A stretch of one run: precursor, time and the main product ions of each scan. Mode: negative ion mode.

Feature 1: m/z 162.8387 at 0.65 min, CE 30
162.803/0.6
162.839/100.0
162.867/0.6
162.875/0.7

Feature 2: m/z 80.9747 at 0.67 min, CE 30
44.998/35.7
80.975/100.0

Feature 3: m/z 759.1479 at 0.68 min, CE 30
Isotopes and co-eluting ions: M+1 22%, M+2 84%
92.928/100.0
253.050/1.1
255.060/1.1
665.212/1.5

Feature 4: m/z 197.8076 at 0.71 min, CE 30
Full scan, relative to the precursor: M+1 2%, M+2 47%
160.842/22.2
162.839/61.7
197.807/100.0

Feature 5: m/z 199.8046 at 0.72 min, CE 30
74.007/40.8
74.991/1.6
80.965/87.5
112.937/13.4
120.012/31.0
136.007/100.0
138.953/1.0
162.839/23.0
164.836/21.6
199.805/52.0

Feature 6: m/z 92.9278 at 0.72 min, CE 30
92.928/100.0

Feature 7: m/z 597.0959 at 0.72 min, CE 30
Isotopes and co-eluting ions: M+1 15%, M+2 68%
92.928/100.0

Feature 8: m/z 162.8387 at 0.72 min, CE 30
59.014/0.6
73.029/1.3
119.035/0.9
145.050/0.8
162.839/100.0

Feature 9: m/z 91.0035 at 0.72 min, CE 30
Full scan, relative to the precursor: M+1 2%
44.998/100.0

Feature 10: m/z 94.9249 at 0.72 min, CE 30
94.925/100.0
94.981/12.1
95.025/2.4

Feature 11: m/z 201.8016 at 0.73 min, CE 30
74.007/40.7
75.010/6.1
76.003/21.6
80.965/81.5
81.964/6.0
82.961/52.4
87.045/3.4
96.045/3.2
112.937/4.5
113.936/2.5
114.933/15.1
120.012/24.1
121.016/6.9
122.008/17.2
136.007/71.6
137.011/26.4
138.002/53.0
140.948/2.2
142.014/2.2
164.836/68.1
166.833/22.4
201.802/100.0

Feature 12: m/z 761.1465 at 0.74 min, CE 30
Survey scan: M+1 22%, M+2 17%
92.928/22.9
94.925/100.0
94.980/1.1
256.094/1.3
665.217/1.1

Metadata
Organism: Mus musculus
Acquired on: Thermo Orbitrap Exploris 120
Preparation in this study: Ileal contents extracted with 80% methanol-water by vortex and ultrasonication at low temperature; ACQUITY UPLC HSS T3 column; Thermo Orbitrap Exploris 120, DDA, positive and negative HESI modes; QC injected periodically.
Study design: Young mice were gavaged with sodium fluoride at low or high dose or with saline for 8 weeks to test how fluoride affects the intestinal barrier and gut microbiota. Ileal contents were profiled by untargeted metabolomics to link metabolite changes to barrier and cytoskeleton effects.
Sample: dose: 12 mg/kg; extract: 80% methanol-water; strain: C57BL/6J; material: ileal contents; treatment: sodium fluoride (gavage); time: 8 weeks
Dataset: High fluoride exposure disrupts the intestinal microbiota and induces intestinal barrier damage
